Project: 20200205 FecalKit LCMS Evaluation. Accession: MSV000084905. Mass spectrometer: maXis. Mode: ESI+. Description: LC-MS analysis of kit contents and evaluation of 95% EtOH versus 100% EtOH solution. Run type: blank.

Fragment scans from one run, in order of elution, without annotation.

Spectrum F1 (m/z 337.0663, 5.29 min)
strong (>30%): 337.066
medium (5-30%): 335.208 335.171 335.141 332.207 321.163 315.138 312.899 303.289 303.118 297.168 294.894 292.137 291.956 290.756 278.962 278.873 276.894 270.862 268.903 266.926 265.135 264.994 260.925 256.912 251.027 237.854 221.093 206.981 201.838 180.899 159.022 138.036 112.972 108.882 81.037

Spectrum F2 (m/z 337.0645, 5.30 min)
strong (>30%): 337.064
medium (5-30%): 318.194 256.880 168.995
weak (<5%): 335.207 335.174 335.146 333.908 333.710 331.924 326.011 316.800 313.231 308.957 308.870 304.085 298.290 295.176 295.077 276.917 274.113 241.022 238.862 226.888 199.024 196.839 181.012 179.157 176.972 166.907 149.038 140.890 132.904 129.022 122.848

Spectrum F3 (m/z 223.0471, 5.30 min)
strong (>30%): 223.048 209.009 207.017
medium (5-30%): 208.022 190.978 189.003 188.024 183.935 182.931 181.965 180.947 176.955 168.852 166.016 163.089 160.964 160.048 158.019 152.994 149.073 124.977 114.890 97.036 84.929

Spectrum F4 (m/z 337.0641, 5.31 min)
strong (>30%): 337.062
medium (5-30%): 335.214 331.371 313.991 312.989 312.842 308.983 292.985 292.135 289.893 286.931 285.922 278.954 277.126 261.084 249.902 246.036 238.856 229.096 222.925 221.095 211.999 205.862 201.093 194.955 193.068 178.997 166.887 152.986 146.071 140.997 140.936 124.998 123.865 123.014 99.961

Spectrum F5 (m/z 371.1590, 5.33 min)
strong (>30%): 371.156
medium (5-30%): 369.211 360.697 357.050 353.941 351.070 349.998 348.990 343.107 338.990 338.053 337.982 335.974 330.002 325.399 323.118 318.986 313.865 312.153 311.132 303.099 293.060 278.904 277.271 269.251 268.248 258.083 234.984 221.104 212.910 181.110 176.929 175.891 152.934 120.059

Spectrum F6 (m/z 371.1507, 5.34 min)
strong (>30%): 371.154
medium (5-30%): 369.170 365.010 358.940 357.995 352.867 352.177 348.997 348.034 346.963 346.211 343.715 342.910 338.997 338.884 337.995 335.024 317.932 311.126 281.027 244.910 232.888 229.942 225.058 224.900 205.934 181.082 176.850 162.967 133.076 123.054 79.024

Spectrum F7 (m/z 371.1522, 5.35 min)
strong (>30%): 371.154
medium (5-30%): 357.997 347.016 340.005 335.213 333.054 332.985 313.890 312.130 311.018 310.891 310.201 310.098 309.016 307.968 303.013 293.927 281.121 269.260 252.920 229.899 222.955 179.085 145.011 139.981 82.906

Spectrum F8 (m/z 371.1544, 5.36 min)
strong (>30%): 371.154
medium (5-30%): 360.830 357.042 356.024 349.378 348.997 348.418 342.202 331.101 327.198 326.040 318.887 304.986 293.066 291.923 285.840 280.934 268.265 254.131 251.114 234.048 230.868 210.914 178.878 158.999 128.042 123.060 99.088 76.973
weak (<5%): 355.231 319.967 276.975 240.874 204.900 178.069 81.037

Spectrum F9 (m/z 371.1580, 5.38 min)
strong (>30%): 371.156
medium (5-30%): 369.094 364.010 354.122 350.005 348.029 345.197 338.993 337.742 337.700 336.385 331.939 324.313 324.038 323.226 320.824 318.361 311.160 300.890 289.879 288.052 269.247 266.069 263.933 256.860 249.914 243.941 229.905 196.900 187.993 187.921 183.011 155.097 132.994 129.029 117.968

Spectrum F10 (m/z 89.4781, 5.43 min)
strong (>30%): 86.973
medium (5-30%): 77.967 76.969
weak (<5%): 83.967 82.965

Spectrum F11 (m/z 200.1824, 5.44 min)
strong (>30%): 200.183
medium (5-30%): 197.067 184.932 177.015 176.940 166.059 158.948 153.005 142.894 138.985 128.932 115.950 113.951 97.939 88.043 87.015 84.012
weak (<5%): 182.942 144.956 141.070 135.941

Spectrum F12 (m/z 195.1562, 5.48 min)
strong (>30%): 195.154 139.090 135.018
medium (5-30%): 186.009 179.130 175.043 171.015 150.966 149.076 140.091 136.025 135.941 123.018 113.044 109.930 109.038

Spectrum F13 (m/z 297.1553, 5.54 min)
strong (>30%): 297.159
medium (5-30%): 285.132 281.122 280.221 265.094 262.206 257.236 252.914 250.916 248.922 237.098 206.108 186.084 184.919 183.053 181.061 175.021 167.115 167.013 166.108 159.915 158.989 157.035 149.106 140.896 134.898 81.980
weak (<5%): 295.212 295.108 256.850 217.819 160.898 152.871 133.073 123.054 90.948

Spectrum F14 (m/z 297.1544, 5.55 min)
strong (>30%): 297.154
medium (5-30%): 295.145 286.914 281.048 280.224 271.915 267.920 257.020 256.927 246.934 239.047 237.111 228.964 225.086 220.943 220.131 214.889 212.891 198.174 194.013 170.919 166.887 162.892 109.039 99.962 95.054
weak (<5%): 232.914 218.858 190.911 190.877 178.882 176.833 163.087 155.010 138.983 123.055

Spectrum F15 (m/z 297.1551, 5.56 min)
strong (>30%): 297.155
medium (5-30%): 295.221 295.131 278.960 278.109 266.082 265.241 264.895 263.060 256.890 250.928 249.097 246.861 235.918 229.127 227.972 213.815 198.895 198.058 185.999 184.924 182.140 171.099 166.957 160.018 153.002 141.103 139.095 133.984 105.080 95.021
weak (<5%): 266.910 237.005

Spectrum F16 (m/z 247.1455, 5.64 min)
strong (>30%): 124.062
medium (5-30%): 233.922 221.132 203.045 189.094 182.037 170.041 160.951 125.066
weak (<5%): 235.034 222.128 220.970 201.027 199.974 165.096 149.064

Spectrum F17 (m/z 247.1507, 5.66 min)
strong (>30%): 124.061
medium (5-30%): 221.128 204.125 202.893 200.913 192.954 190.087 185.113 180.979 174.113 170.083 159.054 148.063 125.062
weak (<5%): 204.870 123.024

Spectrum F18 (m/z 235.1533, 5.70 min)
strong (>30%): 235.154
medium (5-30%): 230.860 229.976 224.998 224.864 224.082 211.101 210.952 210.858 193.966 192.869 180.094 179.084 178.011 177.000 153.954 150.909 130.973 99.959
weak (<5%): 231.060 224.019 188.113 164.015 152.925 121.036

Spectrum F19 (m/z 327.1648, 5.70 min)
strong (>30%): 325.114 309.360 309.246 298.866 297.153 287.064 284.068 268.331 255.109 253.166 252.954 237.862 229.947 222.960 211.924 211.907 211.074 209.068 205.053 193.863 187.076 185.109 182.941 176.872 171.010 169.851 142.062 139.046 123.055 122.895 115.973 113.071 100.059 95.021 94.985 76.972

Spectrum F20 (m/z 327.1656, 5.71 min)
strong (>30%): 327.168
medium (5-30%): 325.258 325.151 324.207 297.164 289.212 286.837 280.931 270.059 268.191 262.936 255.096 240.926 235.820 233.040 220.956 209.035 204.918 202.927 195.041 187.021 177.097 174.893 172.989 169.062 162.078 156.996 152.051 138.980 126.960 99.033 96.967 82.912
weak (<5%): 283.235

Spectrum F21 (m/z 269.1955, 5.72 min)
strong (>30%): 269.195
medium (5-30%): 267.113 254.993 247.069 245.892 244.885 244.040 239.060 237.990 214.956 206.915 199.078 193.966 183.118 181.975 171.152 164.061 162.873 152.086 141.100 135.028 131.006 96.964 84.928

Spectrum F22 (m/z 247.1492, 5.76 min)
strong (>30%): 124.061
medium (5-30%): 231.036 222.054 221.132 216.024 213.110 212.127 199.077 195.048 189.099 182.012 174.052 165.092 125.063 108.010 97.960
weak (<5%): 247.150 228.212 224.875 223.946 210.981 206.027 204.876 190.076 185.106 184.987 165.045 160.904 148.067 80.914

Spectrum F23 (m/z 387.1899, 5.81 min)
strong (>30%): 387.193
medium (5-30%): 385.317 385.258 385.152 366.402 365.997 361.715 357.177 345.185 343.946 333.270 327.187 324.843 323.841 315.870 303.087 286.342 274.906 268.926 260.856 248.891 239.040 238.865 235.858 235.108 196.055 191.019 166.011 163.016 143.041 133.041 120.060 116.961
weak (<5%): 329.883

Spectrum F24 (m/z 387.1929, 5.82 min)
strong (>30%): 387.190 181.066
medium (5-30%): 385.294 385.240 370.866 365.099 362.788 351.277 345.083 342.270 329.166 328.895 328.826 310.248 310.166 304.941 300.243 293.993 290.901 278.136 250.852 240.851 216.902 197.062 196.010 192.977 168.995 161.978 161.077 158.080 148.067 131.006 129.045 123.051 99.960 95.054

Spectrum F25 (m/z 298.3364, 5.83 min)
strong (>30%): 298.334
medium (5-30%): 286.894 283.896 283.167 282.266 280.217 279.087 275.905 270.901 264.982 251.181 250.890 247.068 246.914 230.924 220.083 214.857 203.127 198.951 186.204 185.889 180.052 175.045 167.156 163.121 151.089 149.109 135.096 124.022 121.071 121.061 111.087 103.007 95.021 84.927 76.977

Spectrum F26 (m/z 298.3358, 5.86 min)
strong (>30%): 298.334
medium (5-30%): 282.271 280.079 279.210 269.911 250.929 242.920 241.057 236.907 232.878 231.072 220.901 218.939 203.160 197.136 197.100 192.987 179.084 170.971 151.950 147.093 135.091 125.031 123.088 109.041 100.090 86.031 84.054 83.055
weak (<5%): 277.061 270.315 115.045

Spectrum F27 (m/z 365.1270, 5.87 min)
strong (>30%): 365.124
medium (5-30%): 352.378 341.169 325.148 310.900 309.190 303.948 299.914 298.886 297.021 295.889 287.885 282.799 280.253 275.915 253.888 250.774 242.912 199.015 195.090 188.934 167.980 144.982 125.039 121.031 99.086 90.944

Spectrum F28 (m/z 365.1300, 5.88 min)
strong (>30%): 365.129
medium (5-30%): 363.173 362.883 349.263 342.170 340.009 326.106 324.074 323.186 318.915 313.933 311.914 308.663 307.144 305.836 301.130 293.033 286.901 283.143 267.954 262.867 260.893 259.958 252.846 251.072 250.117 239.994 231.976 226.927 222.855 181.105 169.032 167.024 164.056 131.006 97.073

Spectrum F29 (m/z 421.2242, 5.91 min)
strong (>30%): 421.226
medium (5-30%): 414.199 401.216 399.470 394.786 384.225 379.038 377.840 377.198 369.883 360.744 326.255 321.132 314.199 313.089 308.915 280.350 279.149 270.082 267.110 258.881 246.834 227.021 226.890 222.959 220.977 220.920 192.825 183.080 177.071 168.836 151.028 146.956 123.056 107.941 90.946

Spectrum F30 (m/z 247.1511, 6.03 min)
strong (>30%): 212.128 124.061
medium (5-30%): 247.149 243.018 223.008 216.082 214.129 211.068 206.130 205.001 203.117 189.094 187.015 184.972 181.035 178.877 165.094 132.964 130.972 130.955 130.866 121.954 98.944 96.966
weak (<5%): 165.015

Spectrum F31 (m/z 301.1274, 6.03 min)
strong (>30%): 301.128
medium (5-30%): 282.152 273.173 267.007 265.875 265.051 261.091 224.893 218.907 216.871 200.891 198.888 193.064 186.970 184.957 178.034 176.872 173.060 172.937 170.947 168.067 156.832 150.919 149.042 143.043 137.068 136.898 130.922 124.965 113.032 112.962 111.013 96.966
weak (<5%): 278.847 169.999 155.082

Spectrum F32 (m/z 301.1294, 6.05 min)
strong (>30%): 301.130
medium (5-30%): 225.900 223.834 212.044 207.156 201.130 184.909 163.036 148.985 115.009 101.031 86.029
weak (<5%): 279.924 278.030 276.180 255.845 253.870 240.908 236.917 232.881 222.927 208.985 198.888 183.154 183.081 179.089 178.055 176.982 160.065 155.045 138.983 136.906 130.977 112.963

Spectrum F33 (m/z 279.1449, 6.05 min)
strong (>30%): 149.000
medium (5-30%): 261.911 234.941 217.017 215.956 209.060 205.069 196.837 183.083 171.021 168.974 168.844 160.889 156.990 115.922 113.014 95.023 84.929
weak (<5%): 261.114

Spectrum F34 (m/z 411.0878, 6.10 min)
strong (>30%): 411.087
weak (<5%): 409.294 409.262 409.208 371.053 370.121 353.220 353.181 351.252 351.165 349.154 347.958 319.911 317.016 304.192 291.223 288.027 282.870 261.245 253.924 253.070 226.048 223.125 223.042 217.042 197.096 188.976 187.886 181.064 180.087 176.930 169.001 160.904 134.944 124.019 117.968

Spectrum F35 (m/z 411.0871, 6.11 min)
strong (>30%): 411.088
medium (5-30%): 394.325 251.080 223.131 162.896 130.138
weak (<5%): 409.286 409.208 408.283 389.153 384.951 378.741 377.951 374.016 360.968 350.342 346.740 341.233 327.839 324.096 320.993 309.995 274.881 248.304 245.924 239.111 237.090 236.841 233.952 220.917 208.010 195.916 140.043 139.089 136.889 97.972

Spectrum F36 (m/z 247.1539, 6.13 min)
strong (>30%): 124.060
medium (5-30%): 247.153 239.101 212.123 204.874 203.121 194.101 183.044 183.030 165.096 156.994 125.066 123.092 116.936 115.049 98.947
weak (<5%): 240.892 222.133 215.136 206.816 148.064

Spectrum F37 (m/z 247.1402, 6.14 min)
strong (>30%): 124.061
medium (5-30%): 214.947 212.126 203.120 194.112 188.941 176.105 174.938 125.064 115.001 102.033 75.013
weak (<5%): 233.140 226.120 224.007 222.995 221.137 213.126 212.918 197.926 191.179 189.097 188.900 187.069 185.106 183.117 181.039 175.890 166.955 165.095 160.968 157.042 153.043 148.060 142.980

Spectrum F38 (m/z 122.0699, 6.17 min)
strong (>30%): 122.070
medium (5-30%): 113.935
weak (<5%): 117.915 114.022 112.937 109.915 108.920 100.912 99.918 85.914 80.910

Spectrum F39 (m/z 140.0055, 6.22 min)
strong (>30%): 140.008
medium (5-30%): 119.936 81.995

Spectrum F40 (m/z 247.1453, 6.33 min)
strong (>30%): 124.061
medium (5-30%): 228.041 224.925 221.130 219.194 213.130 212.124 203.120 194.107 190.094 189.091 185.109 183.070 173.934 169.070 163.070 162.066 150.873 137.978 134.949
weak (<5%): 215.128 205.106 111.086
